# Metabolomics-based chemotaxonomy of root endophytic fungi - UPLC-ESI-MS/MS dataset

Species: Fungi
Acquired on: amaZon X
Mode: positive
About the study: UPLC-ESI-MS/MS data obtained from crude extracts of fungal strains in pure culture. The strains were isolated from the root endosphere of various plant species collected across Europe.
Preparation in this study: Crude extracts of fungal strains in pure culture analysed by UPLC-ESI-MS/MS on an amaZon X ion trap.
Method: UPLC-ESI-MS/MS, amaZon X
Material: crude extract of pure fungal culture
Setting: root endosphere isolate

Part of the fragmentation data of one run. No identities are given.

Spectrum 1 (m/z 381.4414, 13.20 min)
strong (>30%): 112.0199 145.9904 161.0161 166.8341 184.8654 189.1152 195.0828 201.0531 254.0219 255.0527 271.1481 295.1448 298.0537 306.9904 352.2720 362.8979 363.1149 364.0583
medium (5-30%): 200.1780 230.0206 241.1473 277.1143 281.1471 297.1140 305.1469 310.9588 356.9896 359.1467

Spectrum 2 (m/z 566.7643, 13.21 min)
strong (>30%): 341.1802 387.0869 388.0631
medium (5-30%): 254.0336 342.1380 386.1465 433.1180 435.0685 507.1035
weak (<5%): 239.0429 254.8925 266.9907 267.2499 284.1054 311.0804 343.2341 359.1829 377.1470 406.2043 412.1031 415.0672 416.9890 434.1459 489.0628 509.1654 510.9210 521.2191 547.3156

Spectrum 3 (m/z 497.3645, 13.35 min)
strong (>30%): 313.1014 479.1762 480.1551
medium (5-30%): 226.1769 242.9126 270.2231 271.2108 276.9644 283.1240 293.9196 297.0131 341.0333 345.1100 370.9162 397.1167 398.0474 410.9640 413.0759 436.9744 439.1489 449.0936 463.0218 465.1860 476.9615 477.1773 478.1253 478.2950 481.1094

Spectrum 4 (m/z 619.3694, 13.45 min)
strong (>30%): 337.2070 361.0633 485.1540 499.1612 582.3926 600.4095 601.4165
medium (5-30%): 269.0713 309.2614 310.9690 320.0845 331.1365 341.0503 403.0552 418.9333 454.1780 455.0788 457.1697 487.1900 500.8682 501.1966 559.4285 560.0607 583.3492 599.3552 601.2228 603.1559 617.2992

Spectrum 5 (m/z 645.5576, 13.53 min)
strong (>30%): 429.1587 459.1380 513.2092 599.1646 611.3790 627.2844 628.4226
medium (5-30%): 253.0544 258.8983 293.0121 403.0753 406.0333 413.1644 428.2924 464.9538 472.1483 495.1751 514.3649 575.2529 577.3701 593.2762 600.0397 613.2057 613.6008 625.4048 626.1528 626.3472 643.4690

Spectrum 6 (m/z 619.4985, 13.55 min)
strong (>30%): 309.2247 310.1852
medium (5-30%): 279.1129 310.2983 311.2048 337.0296 339.1069 363.0857 366.8348 374.9789 413.0448 417.1440 437.1802 447.1079 473.2460 479.2788 487.1790 488.2029 499.0523 499.9192 501.2763 530.2259 535.0504 573.1305 600.3737 601.4333 602.2225 603.3814

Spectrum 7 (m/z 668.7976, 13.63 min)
strong (>30%): 283.1501 311.1742
medium (5-30%): 284.1518 312.1937 633.4006
weak (<5%): 353.0507 358.2177 399.0180 419.0699 453.9763 598.0217 629.3040 630.4506 631.3640 634.4830 648.5486 649.5130

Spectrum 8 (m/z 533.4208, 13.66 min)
strong (>30%): 372.0789 431.1055
medium (5-30%): 303.0205 345.1548 371.0801 373.1045 405.0889 415.1560 429.1196 432.1537 475.1206 515.1842
weak (<5%): 194.9872 261.0015 307.8225 314.9625 315.9719 328.9800 346.1418 374.0235 389.1082 413.0679 414.0513 416.1045 430.1446 473.0820 476.1776 513.1763

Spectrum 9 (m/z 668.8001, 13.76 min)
strong (>30%): 283.1147 311.1248
medium (5-30%): 242.9705 270.1155 284.1443 312.0389 320.8351 392.9214 415.0192 448.0980 536.7724 537.3304 538.1038 549.1469 562.4611 585.1721 589.1648 595.2994 606.3585 607.4608 631.3223 633.3273 648.4557 649.3809 650.2051 650.5818 651.7687 666.3522

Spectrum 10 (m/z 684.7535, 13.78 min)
strong (>30%): 666.5592 667.5856
medium (5-30%): 270.9844 283.1057 285.1848 297.1835 311.1822 326.3091 377.1467 410.9611 413.1841 416.2784 434.0651 449.0765 450.0736 451.0713 471.0909 529.1469 546.9439 594.9006 611.4297 636.3676 640.3366 648.4406 649.4760 665.4702 666.7748 668.4027

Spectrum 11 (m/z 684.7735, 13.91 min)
strong (>30%): 227.1053 291.0622 315.0147 335.0516 403.0414 429.0134 430.1589 474.1540 649.3771 666.6076 667.3798 667.7961
medium (5-30%): 244.9458 247.0241 270.8541 271.0972 278.9687 313.2444 334.7611 359.0892 449.1089 473.1236 517.2280 563.0532 648.4423 648.7791 666.1697 682.5110

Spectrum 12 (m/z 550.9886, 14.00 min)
strong (>30%): 298.2506 339.0473
medium (5-30%): 177.0467 188.9991 283.0255 284.9576 296.1552 299.2166 329.2244 342.9691 350.8359 392.9590 407.1234 435.1202 437.1723 461.1086 462.1365 479.1404 532.5170 535.2439
weak (<5%): 219.0218 221.0231 314.9608 363.1877 463.0939 467.0826 477.2178 487.5881

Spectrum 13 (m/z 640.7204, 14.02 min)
strong (>30%): 271.0110 291.0655 311.1971 335.0010 358.9976 429.1173 473.1401 527.3512 604.4420 604.9316 605.2980 606.2928 621.4743 623.2594
medium (5-30%): 231.0170 283.1328 292.0210 427.1159 435.0864 474.8059 517.1273 518.2413 525.2911 527.5619 553.1722 562.2394 583.1323 620.5508

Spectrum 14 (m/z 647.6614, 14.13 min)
strong (>30%): 263.0510 419.0035 513.2052
medium (5-30%): 256.9292 263.7155 332.9282 335.1351 380.9246 391.0688 394.2718 419.9897 421.0221 463.1157 488.9623 489.1407 514.1812 515.1383 519.0063 519.2960 527.3145 536.3345 546.1470 552.4593 565.2263 609.3030 614.7719 629.3430 645.4254

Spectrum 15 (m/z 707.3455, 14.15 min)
strong (>30%): 625.3337 626.3220
medium (5-30%): 283.1264 430.8395 446.9147 607.3683 624.7384 627.2492
weak (<5%): 222.8933 270.7684 354.8956 428.8030 431.8131 489.2587 504.8956 505.2069 563.3411 587.3947 608.3879 627.5547 647.4092 648.8346 663.4341 668.7103 669.6857 687.2937 703.5251 705.5346

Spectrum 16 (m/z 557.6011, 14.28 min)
strong (>30%): 371.0455 430.9702
medium (5-30%): 198.9592 227.0223 240.0675 283.1465 293.0380 372.1124 373.0656 381.0843 400.2096 413.1155 420.0531 441.2245 455.0844 456.0027 485.1782 511.0218 513.3392 536.5555 537.1714 538.1226 538.3585 539.1964 539.5088 540.2171 541.2213 555.3503

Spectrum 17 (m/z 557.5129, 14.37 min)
strong (>30%): 371.0191 372.0410 538.3405 539.3132
medium (5-30%): 209.1154 228.9426 240.0657 293.0569 294.0846 305.0529 309.9280 325.2094 355.1474 392.7066 430.9281 431.1516 432.0102 443.0886 445.1157 456.0861 489.1478 497.1589 511.2448 513.2724 537.1672 539.9596 540.2957 541.0842

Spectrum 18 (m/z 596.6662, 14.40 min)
strong (>30%): 475.1307 579.3789
medium (5-30%): 239.0217 253.0040 283.1907 310.9844 326.9630 340.9956 343.0609 363.0214 376.0218 420.0469 469.1518 476.1232 483.1580 491.3138 507.1613 509.1138 516.9851 517.2637 534.3969 536.2822 561.2539 565.3175 577.4205 578.3856 579.9565 580.3658

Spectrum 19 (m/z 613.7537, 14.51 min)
strong (>30%): 361.1104 481.1715 482.2032
medium (5-30%): 220.9284 245.0051 301.1138 343.1042 354.9009 362.2224 370.9872 413.0489 415.1240 455.2032 469.0584 479.2002 497.2000 498.2015 581.3048 582.3237 595.4273 596.3088
weak (<5%): 242.9169 307.0474 356.8949 441.0254 529.0721 579.3073 581.4116

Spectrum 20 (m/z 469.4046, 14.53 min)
strong (>30%): 174.9873 283.0436 288.0842 330.0218 338.9943 449.1153 450.8223 451.1546
medium (5-30%): 147.0529 151.0531 190.9903 217.1146 238.9279 240.0319 283.9593 310.9278 327.0408 341.1157 367.2100 368.3499 386.3028 396.9902 405.1463 413.8965 422.1495 425.0412 439.0527 440.8966

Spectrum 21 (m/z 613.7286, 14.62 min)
strong (>30%): 260.9904 343.0585 371.0863 415.0201 481.2743 482.1374 537.2739 581.3292 593.4669 595.3895
medium (5-30%): 314.0750 326.0844 326.9950 356.8210 361.0437 378.7138 413.0694 431.0988 444.1881 507.0974 523.1876 538.3043 548.2721 555.3293 569.3240 579.3297 582.2336 596.3234

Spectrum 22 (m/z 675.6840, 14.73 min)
strong (>30%): 388.9596 418.9744 541.2146 542.1967 657.3639 658.3404
medium (5-30%): 285.0141 329.1226 389.9356 391.0622 417.0161 419.9727 441.2839 448.9810 475.2111 490.3566 501.1626 502.0851 522.0305 543.2216 561.3087 585.4102 586.2717 591.2623 627.3298 645.4048 655.0553 655.5858

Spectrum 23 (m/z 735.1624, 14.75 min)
strong (>30%): 501.2463 502.2509 519.2258 653.3668
medium (5-30%): 385.1154 503.1821 517.2596 520.2881 652.8345 654.3755 655.3687
weak (<5%): 278.9960 350.9598 384.6623 386.0873 387.0847 518.2787 519.9531 520.5273 521.2219 533.1895 534.2555 635.2610 635.4636 636.3142 652.4498 687.5122 716.6905

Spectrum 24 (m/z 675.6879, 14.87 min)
strong (>30%): 419.0047 541.2527 653.3994 654.3884 655.4063
medium (5-30%): 263.0063 284.9365 336.0927 420.0223 542.2428 543.2900 656.4778 667.5840 669.4155 673.4529
weak (<5%): 243.0132 337.0966 391.0457 441.1102 462.8967 544.3004 561.2545 653.6445 657.3983 664.5859 668.6131 670.3035 670.5148

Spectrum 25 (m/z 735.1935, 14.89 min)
strong (>30%): 653.4280 654.3652
medium (5-30%): 652.8911 655.4264 656.4523
weak (<5%): 276.8746 385.1642 515.2246 516.1756 517.3225 518.3588 533.1829 533.3862 534.1176 635.4187 636.3914 637.3615 652.4774 657.3358 675.3810 721.6848 722.4343 725.5480 726.5531 727.4473 728.4651 729.7283 731.5452

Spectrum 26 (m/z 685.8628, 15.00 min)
strong (>30%): 213.0532 259.0217 355.2404 485.7287 515.2499 579.1466
medium (5-30%): 245.1468 405.0527 425.9860 515.6233 520.0210 598.2403 620.1782 667.6480 668.3972 683.2556 683.5613
weak (<5%): 629.3542

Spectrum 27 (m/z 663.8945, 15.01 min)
strong (>30%): 495.1814 551.2632 552.2461 607.3578
medium (5-30%): 496.1731 608.2872
weak (<5%): 606.7695 607.8615

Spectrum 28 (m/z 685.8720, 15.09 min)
strong (>30%): 221.0217 324.0530 435.0536 532.9736 545.3665 622.4598 635.4282 639.2722 640.0217 666.7418 680.2130 681.5242 682.2716 683.3945
medium (5-30%): 243.0534 303.8027 402.1161 409.3970 413.0214 419.0842 436.2405 514.0531 516.3063 532.1470 573.2429 574.1467 613.1766 640.6164

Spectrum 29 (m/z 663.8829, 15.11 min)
strong (>30%): 495.1644 551.2237 552.2093 607.3395 608.2767
medium (5-30%): 496.1467
weak (<5%): 551.7680 607.8888

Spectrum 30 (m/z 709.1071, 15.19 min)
strong (>30%): 607.3684 663.4485 664.3587
medium (5-30%): 608.3525
weak (<5%): 551.2191 552.2352

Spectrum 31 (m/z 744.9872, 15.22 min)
strong (>30%): 663.4304 664.3730
medium (5-30%): 607.3633 665.3997
weak (<5%): 440.4905 446.9738 459.2098 474.0848 517.1878 529.5843 538.3657 539.4277 578.3773 580.3033 608.2156 608.3791 609.3558 613.1184 664.8807 670.2407 671.8362 675.4462 676.3067 680.9305 698.3965 716.4285 725.4470 741.5555

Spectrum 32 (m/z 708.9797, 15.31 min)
strong (>30%): 607.3442 663.4086 664.3573
medium (5-30%): 608.3220 641.5521
weak (<5%): 468.1468 551.2245 552.2469 603.3573 607.8901 639.4419 664.6848 689.3765 690.8165 707.3091

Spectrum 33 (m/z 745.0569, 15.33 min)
strong (>30%): 663.3916 664.3965
medium (5-30%): 607.3789 608.2904 665.4377
weak (<5%): 286.9281 304.8654 433.1768 447.1470 487.0945 515.1157 576.4286 598.4984 601.5009 622.3658 627.3688 645.4922 657.3654 659.4279 662.6075 668.7093 676.3146 699.4667 709.4597 726.4592 728.5843 731.0841 743.4604

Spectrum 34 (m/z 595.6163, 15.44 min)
strong (>30%): 577.1366 577.4648
medium (5-30%): 237.1156 270.0209 312.1803 339.0529 340.2254 340.9776 356.9280 384.2403 395.0844 399.2406 406.1787 420.8656 459.2096 511.1086 519.3888 528.2115 533.1786 537.4749 547.1481 547.3477 548.1783 548.5518 578.2247 578.9803 579.3920 593.4423

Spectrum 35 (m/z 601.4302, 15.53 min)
strong (>30%): 349.0838 415.0422 531.2839 599.4194
medium (5-30%): 220.9594 225.0539 231.0530 237.0293 247.8661 282.9878 288.9323 321.0350 326.0584 343.9803 350.0029 367.0355 373.2405 416.1209 459.2264 469.1052 471.2272 483.2663 499.1623 532.3132 545.3063 552.1791 563.3038 583.3571

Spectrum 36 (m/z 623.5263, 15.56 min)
strong (>30%): 188.9986 263.0114 367.1349 505.1929 519.3462 547.4078 565.1155 605.5964 621.4473
medium (5-30%): 180.9949 280.0536 283.3341 284.0574 301.1013 331.9907 368.2094 375.0841 379.1158 381.0695 391.1155 395.1780 455.9906 519.1441 587.2411 603.6752 604.3438 605.4310 606.4270

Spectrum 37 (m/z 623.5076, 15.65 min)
strong (>30%): 367.0461 493.1590 604.2227 621.4752
medium (5-30%): 228.9595 256.9778 302.8032 341.0842 367.2390 403.0912 449.1739 453.0353 471.1727 477.1409 479.2629 487.0843 490.9938 492.9594 496.8346 512.1165 522.2782 525.3341 549.2013 549.4958 562.2111 579.4503 603.5217 605.6101

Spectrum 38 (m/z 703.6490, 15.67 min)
strong (>30%): 389.0267 419.0212 569.3290 570.2365 673.4579 685.3971
medium (5-30%): 194.8661 389.9844 414.2240 418.7133 420.0984 447.1696 467.1156 503.2033 529.2650 563.3927 570.3751 571.3361 616.2361 645.4101 674.4158 683.3356 684.3339 685.4985 686.5670 700.4965 701.2932 701.5219

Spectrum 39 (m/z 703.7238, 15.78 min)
strong (>30%): 284.8656 298.8970 349.2717 352.8967 389.0743 419.0394 502.8684 503.1289 563.2983 563.4997 569.2723 570.4592 588.3030 657.2477 659.5216 666.6785 683.4410 684.4658 686.4135 701.4576
medium (5-30%): 411.0219 483.0841 559.4186 601.2093 619.2096 643.3346 666.0535 669.3350

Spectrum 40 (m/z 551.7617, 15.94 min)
strong (>30%): 200.0858 298.1711 299.1497 466.9591 469.0843 504.0621 535.3141 549.5863
medium (5-30%): 171.0204 205.0453 222.9593 229.1399 243.0220 256.8970 324.8968 343.0219 345.0530 355.0227 384.8683 393.9601 394.9590 447.1156 466.1306 471.0531 504.1794 521.3346 534.2892 549.2091

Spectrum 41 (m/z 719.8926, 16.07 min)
strong (>30%): 241.1154 280.9634 290.3048 307.2448 398.0598 463.0579 549.1569 577.4653 578.4462 584.8071 599.3862 656.4600 657.5551 672.3320 673.3159 673.5920 674.0938 674.3588 681.2721 698.9597 711.5222
medium (5-30%): 520.7485 639.1480 652.3655 671.2745 675.2399 699.5332 701.5821

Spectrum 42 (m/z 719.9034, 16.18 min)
strong (>30%): 276.9595 364.4280 410.0844 465.2093 548.2405 563.0599 577.3745 578.3655 599.3754 600.5664 700.2490 702.4794 702.8378
medium (5-30%): 392.2091 418.8968 452.6534 462.0398 466.8664 519.3252 559.2725 566.3030 577.5033 580.3029 637.3996 673.9595 674.2762 685.9992 717.3368

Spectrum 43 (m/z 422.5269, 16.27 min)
strong (>30%): 336.1128 337.1194
medium (5-30%): 134.0471 148.0351 296.0846 322.1305 350.0848 351.1431
weak (<5%): 120.0582 133.0652 135.0220 162.0714 176.0613 240.2095 296.9949 323.0751 333.1468 338.0000 350.2600 352.1260 364.1049 375.9401 379.0219

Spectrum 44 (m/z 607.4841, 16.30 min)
strong (>30%): 551.2167 605.3206
medium (5-30%): 226.9609 255.0364 269.1330 270.0908 283.1473 293.1248 325.0531 381.0930 423.9716 430.0840 433.0778 438.1146 446.2097 495.1181 495.2535 496.1922 506.1517 523.4045 539.2728 543.4474 545.2102 552.1403 559.4932 579.9916 587.3441 587.9910

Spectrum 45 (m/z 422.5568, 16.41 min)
strong (>30%): 336.1390
medium (5-30%): 134.0704 148.0572 322.0634 337.1227 350.1403 351.1362
weak (<5%): 119.9710 161.9515 176.2193 195.0692 239.0478 322.3432 323.1895 338.1633 350.3629 352.1509 364.1549 365.0697 378.1582 379.0678

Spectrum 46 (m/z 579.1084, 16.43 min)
strong (>30%): 226.9488
medium (5-30%): 238.9469 265.0214 272.8972 278.9599 287.0447 319.0842 321.0602 321.6791 325.0216 341.2754 347.1427 356.9308 371.1161 375.9903 388.8350 447.2522 448.0865 519.1471 532.1746 543.5216 544.2717 559.4533 559.9852 560.1516 560.7425 561.0582 577.3508

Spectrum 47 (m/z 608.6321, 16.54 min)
strong (>30%): 214.0841 226.9959 227.2148 238.9282 240.1779 256.2727 353.1144 422.2725 437.1251 449.0865 455.1063 463.3656 537.5219 561.1481 562.3679 589.4909 590.5221 590.9604 591.3543 606.4653
medium (5-30%): 251.1769 298.0514 310.1767 325.8962 392.0843 436.0836 522.9594 562.0831

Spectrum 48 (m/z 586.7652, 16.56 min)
strong (>30%): 474.1907 475.1878 530.2405
medium (5-30%): 531.2447
weak (<5%): 179.0529 334.9885 336.0842 371.0488 418.1004 419.1093 476.0506 530.6742 562.3657

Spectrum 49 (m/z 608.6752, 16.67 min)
strong (>30%): 239.1155 241.0846 354.8413 439.4601 553.1472 591.5065 606.3879
medium (5-30%): 254.0843 321.1472 339.0531 342.0222 405.9907 406.9592 425.0219 434.0911 435.2094 445.0222 463.0788 493.3664 496.3687 525.9478 551.2214 560.3657 560.8668 561.3056 588.2721 588.5294 589.7755

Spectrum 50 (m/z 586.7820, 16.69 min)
strong (>30%): 474.1756 475.0865 530.2136
medium (5-30%): 371.0356 475.2523 531.2762 567.4099
weak (<5%): 179.9644 199.0842 226.9902 239.0843 281.1229 284.7409 303.0761 311.1730 328.1471 343.2095 375.8967 471.3325 476.0529 487.1465 530.7699 532.3029 542.0217 556.9928 566.4058 567.0665 568.1786

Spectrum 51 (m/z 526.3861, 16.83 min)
strong (>30%): 327.0332
medium (5-30%): 238.9651 270.1154 283.0265 315.1155 325.9660 328.0201 445.0191 452.0616 454.9280 468.1158 506.9591 507.3125 508.1490 508.4044 508.9155 509.1940 510.1155
weak (<5%): 248.0216 271.2090 298.2715 302.9594 420.8030 447.0869 453.1154 461.9930 481.3378 506.2091
